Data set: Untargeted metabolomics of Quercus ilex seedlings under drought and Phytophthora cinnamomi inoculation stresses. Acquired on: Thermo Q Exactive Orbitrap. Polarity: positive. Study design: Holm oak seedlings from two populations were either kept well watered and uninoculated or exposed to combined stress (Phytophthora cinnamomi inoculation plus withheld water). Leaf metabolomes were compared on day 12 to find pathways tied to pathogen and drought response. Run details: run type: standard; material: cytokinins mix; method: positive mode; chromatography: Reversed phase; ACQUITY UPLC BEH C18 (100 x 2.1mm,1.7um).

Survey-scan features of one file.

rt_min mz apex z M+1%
1.99 134.0352 9.1e4 - -
1.99 174.9887 8.9e4 - -
1.99 173.9613 8.0e4 - -
2.00 171.0285 2.0e5 - -
2.00 425.8261 1.3e5 - -
2.00 100.0755 1.0e5 - -
2.00 197.1171 9.5e4 - -
2.00 268.9666 9.4e4 - -
2.00 127.0348 9.0e4 - -
2.00 178.9957 7.8e4 - -
2.01 163.9708 1.7e5 - -
2.01 96.0442 8.4e4 - -
2.03 119.0894 3.8e5 - -
2.03 215.1248 9.2e4 - -
2.03 179.9775 9.1e4 - -
2.04 127.1115 1.2e5 - -
2.04 275.9327 9.3e4 - -
2.06 88.9522 1.0e5 - -
2.06 152.9972 9.9e4 - -
2.06 208.1330 9.3e4 - -
2.06 302.9410 8.8e4 - -
2.06 216.9791 8.5e4 - -
2.06 416.8720 8.0e4 - -
2.07 163.9870 1.2e5 - -
2.07 99.0551 9.4e4 - -
2.07 193.0858 9.3e4 - -
2.07 379.8752 8.2e4 - -
2.07 199.1690 8.0e4 - -
2.07 234.9073 7.8e4 - -
2.08 163.9837 1.7e5 - -
2.08 230.9353 9.5e4 - -
2.10 157.0829 1.0e5 - -
2.10 188.0076 1.0e5 - -
2.10 174.9887 7.8e4 - -
2.11 89.0595 4.3e5 - -
2.12 93.0545 1.0e5 - -
2.12 193.1585 9.9e4 - -
2.14 297.9201 1.2e5 - -
2.14 151.9650 1.0e5 - -
2.15 171.0284 1.9e5 - -
